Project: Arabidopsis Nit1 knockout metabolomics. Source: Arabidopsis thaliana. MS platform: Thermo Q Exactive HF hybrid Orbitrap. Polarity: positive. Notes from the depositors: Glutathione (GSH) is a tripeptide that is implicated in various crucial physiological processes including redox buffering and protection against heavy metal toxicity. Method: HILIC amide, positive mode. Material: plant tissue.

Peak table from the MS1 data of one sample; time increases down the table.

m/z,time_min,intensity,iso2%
194.0671,1.39,1.9e6,-
264.1082,1.39,1.9e6,-
188.0920,1.39,1.8e6,-
162.0585,1.39,1.4e6,-
176.0743,1.39,1.1e6,-
610.2137,1.40,6.3e6,8
212.1496,1.40,3.0e6,-
593.1869,1.40,1.4e6,-
631.1430,1.40,8.5e5,-
764.5427,1.40,8.2e5,-
84.0445,1.41,6.3e6,-
256.1757,1.41,5.4e6,-
144.9823,1.41,3.9e6,-
573.4885,1.41,2.6e6,-
762.5278,1.41,2.3e6,-
575.5041,1.41,1.0e6,-
300.2020,1.41,3.9e6,-
760.5128,1.41,3.9e6,-
207.0654,1.41,3.8e6,-
571.4727,1.41,3.7e6,-
549.4884,1.41,1.2e6,-
374.1448,1.41,1.2e6,-
351.1078,1.41,1.1e6,-
579.5353,1.41,1.0e6,8
743.4866,1.41,1.0e6,-
283.1754,1.41,9.2e5,-
354.0680,1.42,6.0e6,8
524.1768,1.42,8.9e5,-
164.0741,1.43,2.4e6,4
344.2282,1.44,2.3e6,3
214.0803,1.44,8.1e5,-
221.0923,1.45,6.6e6,-
279.1376,1.45,4.8e6,5
149.0745,1.45,3.8e6,4
88.0758,1.45,3.4e6,-
163.1330,1.45,2.2e6,-
111.0554,1.45,1.8e6,-
261.1270,1.45,1.2e6,-
89.0710,1.45,7.0e6,-
79.0213,1.45,6.4e6,5
388.2545,1.45,1.7e6,-
61.0399,1.45,1.0e6,-
279.0980,1.45,8.7e5,-
168.1232,1.46,5.9e6,-
89.0598,1.46,1.0e6,-
128.0707,1.47,9.3e5,-
191.0817,1.48,7.3e6,-
88.0758,1.48,3.6e6,-
229.0377,1.48,1.1e6,8
312.3628,1.48,9.3e5,-
213.0639,1.48,9.2e5,-
432.2808,1.48,9.0e5,-
181.0973,1.49,1.0e6,-
102.0551,1.50,1.0e6,-
118.0652,1.52,1.9e6,-
218.0073,1.52,8.3e5,-
118.0864,1.52,1.7e6,-
124.0587,1.53,4.2e6,-
252.0184,1.53,2.8e6,13
220.1368,1.55,6.8e6,4
61.0399,1.55,1.1e6,-
102.0373,1.59,6.9e6,4
166.0357,1.59,1.1e6,-
410.1306,1.61,2.3e6,8
195.1229,1.62,1.5e6,-
88.0758,1.63,3.5e6,-
145.0761,1.63,3.0e6,-
163.1330,1.63,2.2e6,-
116.0707,1.63,1.7e6,-
210.0079,1.63,8.8e5,16
146.0635,1.64,5.6e6,-
121.9662,1.64,1.4e6,-
103.9556,1.64,1.2e6,-
191.0816,1.65,4.8e6,-
104.0707,1.65,1.8e6,-
121.0397,1.65,1.3e6,-
103.9556,1.66,3.4e6,-
121.9663,1.66,2.6e6,-
126.0551,1.66,1.6e6,-
105.9538,1.66,1.4e6,-
258.2795,1.66,1.1e6,-
123.9645,1.66,1.1e6,-
470.2025,1.67,8.3e5,-
151.0789,1.68,2.9e6,-
130.1592,1.68,2.0e6,-
92.0370,1.68,1.3e6,-
61.0399,1.68,1.1e6,-
139.0504,1.69,4.9e6,-
123.0476,1.69,1.1e6,-
121.0398,1.70,2.7e6,-
96.0445,1.71,1.0e6,-
160.0758,1.71,9.6e5,-
322.0925,1.72,2.1e6,3
308.1244,1.73,8.3e5,-
214.2530,1.74,6.5e6,2
88.0758,1.74,3.4e6,-
163.1330,1.75,2.1e6,-
238.0996,1.75,9.3e5,32
230.2481,1.76,1.7e6,-
396.1150,1.81,1.1e6,10
206.1213,1.83,1.9e6,4
118.0653,1.83,1.8e6,-
61.0399,1.86,9.6e5,-
387.2019,1.87,1.1e6,-
144.9823,1.91,5.4e6,-
119.0527,1.91,1.0e6,-
102.0551,1.91,9.7e5,-
829.2324,1.92,9.6e5,19
813.2585,1.92,9.3e5,11
118.0653,1.94,1.7e6,-
146.0813,1.94,1.0e6,-
122.0966,1.95,5.3e6,-
158.0272,1.95,3.8e6,-
303.1344,1.95,9.4e5,-
282.1551,1.96,1.8e6,-
235.1808,1.96,1.4e6,-
210.0975,1.97,1.1e6,-
91.0543,1.99,1.5e6,-
137.0599,1.99,9.3e5,-
263.1757,2.00,2.9e6,-
535.1816,2.01,5.1e6,6
808.3030,2.01,3.7e6,15
144.1748,2.01,1.7e6,-
517.1708,2.01,8.1e5,-
180.1020,2.01,2.7e6,-
130.1592,2.01,1.9e6,-
160.0758,2.01,1.5e6,-
168.0657,2.01,9.4e5,-
118.0652,2.02,5.1e6,-
147.0442,2.04,4.2e6,-
91.0544,2.04,3.3e6,-
118.0653,2.04,5.6e6,-
179.0740,2.04,3.0e6,7
161.0632,2.04,2.7e6,-
109.0432,2.04,2.7e6,-
419.1554,2.04,1.4e6,-
316.1395,2.04,1.3e6,-
430.3900,2.04,1.2e6,-
123.0442,2.05,8.9e5,-
95.0492,2.05,8.3e5,-
127.1231,2.07,2.3e6,-
155.0704,2.07,5.6e6,-
133.1013,2.07,4.9e6,-
137.0963,2.07,3.5e6,-
109.0450,2.07,2.7e6,-
137.0599,2.07,2.3e6,-
105.0337,2.07,1.9e6,-
436.2172,2.07,1.7e6,-
123.0442,2.07,1.6e6,-
436.2094,2.07,1.5e6,-
225.0756,2.07,1.5e6,-
439.1900,2.07,1.4e6,-
95.0493,2.07,1.3e6,-
388.2336,2.07,1.3e6,-
146.0602,2.08,2.0e6,-
207.0767,2.09,1.9e6,-
280.1227,2.09,8.7e5,-
88.0758,2.11,3.8e6,-
146.0813,2.11,2.1e6,29
92.0370,2.11,1.1e6,-
183.0654,2.11,9.6e5,-
158.0306,2.11,8.0e5,-
223.1331,2.12,5.4e6,-
86.0602,2.12,2.3e6,-
392.0747,2.12,2.1e6,11
110.9934,2.12,1.2e6,-
402.3584,2.12,1.2e6,-
220.0819,2.12,1.1e6,-
382.0994,2.12,1.0e6,-
376.1007,2.12,1.0e6,-
85.0285,2.15,1.8e6,-
302.1601,2.16,6.6e6,2
165.1276,2.16,6.5e6,-
387.2018,2.16,6.5e6,4
189.1276,2.16,4.9e6,-
183.1382,2.16,3.5e6,-
107.0857,2.16,3.3e6,-
425.1576,2.16,3.1e6,8
145.0497,2.16,2.9e6,-
147.1169,2.16,2.5e6,-
123.0442,2.16,2.5e6,-
323.0531,2.16,2.4e6,8
149.0963,2.16,2.0e6,-
432.2596,2.16,1.9e6,-
123.0806,2.16,1.9e6,-
136.0618,2.16,1.7e6,-
167.1069,2.16,1.7e6,-
121.1013,2.16,1.6e6,-
97.0285,2.16,1.6e6,-
409.1836,2.16,1.5e6,-
127.0391,2.16,1.5e6,-
163.0602,2.16,1.2e6,-
151.0755,2.16,8.0e5,-
180.0868,2.17,6.3e6,-
307.0791,2.17,1.9e6,-
92.0370,2.17,1.3e6,-
205.0709,2.17,1.0e6,-
136.0618,2.18,5.9e6,-
102.1279,2.18,5.7e6,-
195.0623,2.18,4.5e6,-
155.1544,2.18,4.2e6,-
421.1473,2.18,1.4e6,-
105.0700,2.18,1.2e6,-
208.1335,2.19,1.0e6,-
178.0356,2.19,1.7e6,-
101.0599,2.19,1.2e6,-
256.9840,2.19,1.1e6,-
409.1626,2.20,3.6e6,9
526.2652,2.20,2.5e6,-
416.2646,2.20,2.4e6,-
280.1394,2.20,2.3e6,-
149.1326,2.20,2.3e6,-
404.1557,2.20,2.2e6,-
393.1887,2.20,2.1e6,-
135.0805,2.20,1.9e6,-
74.5225,2.20,1.8e6,-
310.1322,2.20,1.7e6,-
437.1213,2.20,1.5e6,-
263.1128,2.20,1.4e6,-
245.1022,2.20,1.2e6,-
74.5239,2.20,1.1e6,-
360.0191,2.20,9.0e5,-
163.1482,2.20,8.8e5,-
103.9556,2.21,1.6e6,-
121.9663,2.21,1.3e6,-
207.1019,2.22,1.3e6,-
366.2127,2.24,5.6e6,-
376.1969,2.24,2.2e6,-
197.1174,2.24,1.7e6,-
233.1651,2.25,2.5e6,-
274.1288,2.26,8.1e5,-
319.1503,2.27,3.3e6,-
188.1283,2.27,2.9e6,-
268.1394,2.27,1.8e6,-
187.1331,2.27,1.5e6,19
385.1861,2.27,1.2e6,-
266.1601,2.27,8.9e5,-
88.0758,2.28,3.3e6,-
227.1280,2.28,1.4e6,-
169.1225,2.28,1.0e6,-
206.0662,2.28,9.1e5,-
282.1551,2.29,5.5e6,-
175.1484,2.29,1.6e6,-
127.0503,2.30,1.4e6,-
439.2232,2.33,2.1e6,-
182.1905,2.33,1.2e6,-
170.1177,2.34,6.7e6,-
173.0712,2.34,6.6e6,-
418.2076,2.34,3.2e6,-
91.0544,2.34,2.3e6,-
239.1281,2.34,1.5e6,-
184.0607,2.34,1.4e6,-
186.0763,2.34,1.3e6,-
209.0810,2.34,9.3e5,-
130.0653,2.34,9.3e5,-
380.1818,2.34,9.2e5,-
157.0973,2.34,8.9e5,-
387.1291,2.34,8.1e5,-
309.0739,2.34,8.1e5,-
274.2744,2.34,8.0e5,-
133.0523,2.34,8.0e5,-
130.1592,2.35,6.3e6,-
243.0977,2.35,2.6e6,-
103.0577,2.35,4.1e6,-
116.1435,2.37,1.4e6,-
146.0602,2.37,1.2e6,-
170.0813,2.37,1.0e6,-
223.1331,2.38,3.8e6,-
121.0683,2.38,1.9e6,-
189.0396,2.38,1.7e6,-
207.1785,2.38,1.2e6,-
205.1226,2.38,1.1e6,-
402.2126,2.38,9.3e5,-
207.0766,2.38,8.7e5,-
345.1450,2.38,8.4e5,-
77.5395,2.40,5.7e6,-
77.5409,2.40,3.5e6,-
283.1214,2.40,2.8e6,-
309.1577,2.40,2.3e6,-
121.0683,2.40,2.2e6,-
183.0654,2.40,1.5e6,-
321.0772,2.40,1.3e6,-
147.0442,2.40,1.2e6,-
295.1416,2.40,9.2e5,-
77.7903,2.40,8.7e5,-
242.0873,2.41,4.6e6,-
176.0708,2.41,4.3e6,-
362.1449,2.41,1.8e6,-
195.0621,2.41,1.5e6,-
535.1815,2.41,1.2e6,-
300.1480,2.41,1.1e6,-
188.0919,2.41,1.1e6,-
118.0652,2.42,2.5e6,-
124.0871,2.42,8.0e5,-
239.0917,2.43,4.6e6,-
316.1394,2.43,1.6e6,-
91.0693,2.45,5.1e6,-
158.0272,2.45,4.7e6,4
266.1601,2.47,2.0e6,-
149.1366,2.47,1.7e6,-
368.0837,2.48,5.3e6,8
257.1022,2.48,2.1e6,-
254.1390,2.49,5.2e6,-
130.0500,2.49,2.9e6,-
388.2005,2.49,2.0e6,-
532.2183,2.49,1.4e6,-
464.2132,2.49,1.3e6,-
326.1603,2.49,9.6e5,-
105.0337,2.49,8.8e5,-
164.0742,2.50,2.1e6,-
431.3927,2.50,1.9e6,-
118.0653,2.50,2.7e6,-
144.1385,2.50,2.6e6,-
101.0599,2.50,2.1e6,-
124.0871,2.50,9.8e5,-
122.0966,2.50,8.8e5,-
328.0667,2.51,2.6e6,-
120.0445,2.51,2.3e6,-
155.0704,2.51,1.6e6,-
160.0758,2.51,1.5e6,-
161.0446,2.51,9.7e5,-
92.0370,2.51,8.9e5,-
128.0707,2.51,8.0e5,-
298.1864,2.52,5.8e6,-
271.1656,2.52,3.9e6,-
302.1601,2.52,3.4e6,-
281.1598,2.52,2.5e6,-
369.1912,2.52,2.5e6,-
119.1068,2.52,2.2e6,-
322.1864,2.52,1.8e6,-
123.0442,2.52,1.6e6,-
112.0394,2.52,1.4e6,-
138.0551,2.52,1.4e6,-
136.0619,2.52,1.4e6,-
280.1394,2.52,1.2e6,-
323.0532,2.52,1.0e6,-
225.0754,2.52,9.0e5,-
268.1394,2.54,8.0e5,-
285.0972,2.55,4.3e6,-
403.3615,2.55,2.0e6,-
132.1020,2.56,2.6e6,-
145.0497,2.57,2.2e6,-
203.1580,2.57,1.8e6,-
179.1433,2.57,1.1e6,-
165.1276,2.58,4.1e6,-
387.2018,2.58,4.1e6,-
113.0235,2.58,3.0e6,-
189.1276,2.58,2.9e6,-
275.0765,2.58,2.5e6,-
107.0857,2.58,2.4e6,-
183.1382,2.58,2.2e6,-
221.1175,2.58,2.0e6,-
147.1169,2.58,1.9e6,-
85.0285,2.58,1.8e6,-
532.2185,2.58,1.7e6,-
123.0806,2.58,1.5e6,-
243.0978,2.58,1.5e6,-
149.0963,2.58,1.5e6,7
97.0286,2.58,1.4e6,-
167.1068,2.58,1.3e6,-
425.1576,2.58,1.2e6,-
313.0324,2.58,1.1e6,-
163.0602,2.58,9.8e5,-
142.1228,2.58,8.5e5,-
121.1013,2.58,1.1e6,-
91.0544,2.58,1.1e6,-
458.2179,2.59,6.7e6,-
61.0399,2.59,3.8e6,-
234.1339,2.59,2.5e6,-
266.2442,2.59,2.2e6,-
105.0700,2.59,8.6e5,-
381.1145,2.60,5.9e6,-
133.1013,2.60,5.7e6,-
346.0773,2.60,5.3e6,-
359.1705,2.60,4.7e6,-
146.1177,2.60,4.7e6,-
137.0963,2.60,3.5e6,-
375.3302,2.60,3.2e6,-
197.1175,2.60,3.1e6,-
116.0708,2.60,3.0e6,-
342.2127,2.60,2.2e6,-
535.1816,2.60,1.6e6,-
366.2128,2.60,1.6e6,-
161.1109,2.60,1.4e6,-
175.1484,2.60,1.4e6,-
376.1971,2.60,1.3e6,-
298.0559,2.60,1.3e6,-
190.1076,2.60,1.3e6,-
92.0370,2.60,1.2e6,-
197.0672,2.60,1.0e6,-
305.1501,2.60,1.0e6,-
149.1326,2.60,8.8e5,-
135.0806,2.60,8.5e5,-
808.3029,2.61,1.1e6,-
224.1284,2.63,3.7e6,-
124.0871,2.64,1.1e6,-
130.0653,2.64,9.7e5,-
81.0336,2.65,3.0e6,-
88.0758,2.66,3.2e6,-
207.0767,2.66,1.4e6,-
